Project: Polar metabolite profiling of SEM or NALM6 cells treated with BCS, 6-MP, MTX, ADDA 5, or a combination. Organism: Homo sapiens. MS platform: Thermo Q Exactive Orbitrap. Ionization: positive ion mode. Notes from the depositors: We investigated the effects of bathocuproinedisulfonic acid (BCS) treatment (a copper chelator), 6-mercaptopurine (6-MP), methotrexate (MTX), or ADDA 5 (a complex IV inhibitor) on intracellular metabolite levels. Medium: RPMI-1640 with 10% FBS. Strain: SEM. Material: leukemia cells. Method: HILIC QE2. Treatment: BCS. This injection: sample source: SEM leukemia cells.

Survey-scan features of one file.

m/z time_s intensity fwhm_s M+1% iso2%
73.076 5 3.3e5 27 - -
101.035 7 1.4e6 6 - -
119.082 7 1.4e6 8 - -
86.079 7 1.4e6 8 - -
86.084 7 8.0e5 6 - -
86.073 7 2.2e5 26 - -
107.060 8 1.6e6 12 - -
124.051 8 1.3e6 6 - -
102.074 8 4.7e5 14 - -
135.080 8 2.7e5 18 - -
231.135 10 4.1e5 11 - -
244.190 11 4.3e5 6 - -
96.068 13 4.8e5 12 - -
377.166 13 2.4e5 17 - -
72.068 15 7.2e5 8 - -
99.068 15 5.7e5 8 - -
82.048 15 2.9e5 12 - -
86.079 16 1.1e6 8 - -
196.119 18 1.6e6 120 - -
125.094 18 1.8e5 8 - -
119.082 21 1.2e6 12 - -
113.107 21 4.2e5 12 - -
89.071 21 3.6e5 17 - -
154.134 21 2.1e5 29 - -
101.107 21 1.3e5 26 - -
130.134 21 1.3e5 9 - -
162.086 22 1.8e5 11 - -
74.096 24 7.6e5 11 - -
120.066 24 6.3e5 6 - -
100.112 24 4.9e5 11 - -
102.055 24 4.0e5 27 - -
102.128 24 2.7e5 5 - -
119.090 24 1.6e5 17 - -
172.133 24 1.4e5 9 - -
141.102 24 1.3e5 26 - -
135.079 25 2.6e5 14 - -
102.066 27 2.8e5 26 - -
663.452 27 1.8e5 14 - -
94.053 27 1.4e5 12 - -
222.135 28 4.1e5 6 - -
249.146 28 2.8e5 6 - -
125.094 28 1.7e5 18 - -
96.068 30 4.9e5 15 - -
135.081 30 2.0e5 44 - -
107.060 31 1.5e6 12 - -
72.068 31 9.0e5 14 - -
109.063 31 1.6e5 48 - -
82.053 33 1.1e6 12 - -
98.048 33 9.6e5 15 - -
98.075 33 3.8e5 23 - -
124.083 39 1.3e6 11 - -
126.094 40 4.7e5 18 - -
124.098 40 1.9e5 71 - -
163.062 40 1.7e5 41 - -
76.039 42 1.6e6 8 - -
119.082 42 1.3e6 17 - -
99.092 42 7.9e5 8 - -
86.084 42 6.6e5 6 - -
80.049 42 2.7e5 12 - -
124.072 42 2.2e5 53 - -
108.068 42 2.1e5 6 - -
157.109 42 1.9e5 16 - -
94.053 42 1.4e5 6 - -
113.071 43 1.6e6 9 - -
100.087 43 1.5e6 8 - -
87.055 43 1.5e6 21 - -
125.071 43 1.5e6 9 9 -
181.108 43 1.4e6 26 - -
115.050 43 1.4e6 9 - -
115.087 43 1.3e6 9 - -
82.053 43 1.2e6 8 - -
155.093 43 1.2e6 24 - -
84.056 43 1.1e6 13 - -
114.066 43 1.1e6 16 - -
197.103 43 1.1e6 114 11 -
169.108 43 1.0e6 18 - -
128.082 43 1.0e6 23 - -
109.076 43 1.0e6 9 - -
130.098 43 1.0e6 6 - -
167.129 43 9.6e5 15 - -
194.140 43 9.1e5 13 - -
204.124 43 8.6e5 26 - -
183.124 43 8.0e5 24 - -
158.093 43 8.0e5 24 - -
95.060 43 7.5e5 9 - -
117.066 43 7.5e5 18 - -
96.056 43 7.1e5 8 - -
231.135 43 6.8e5 14 - -
99.068 43 6.5e5 8 - -
72.068 43 6.4e5 8 - -
180.124 43 6.4e5 23 - -
114.103 43 6.1e5 8 - -
194.104 43 5.9e5 27 - -
152.118 43 5.6e5 14 - -
75.055 43 5.4e5 26 - -
97.064 43 5.4e5 11 - -
84.044 43 5.3e5 8 - -
233.151 43 5.2e5 9 - -
140.118 43 5.2e5 23 - -
96.068 43 5.2e5 8 - -
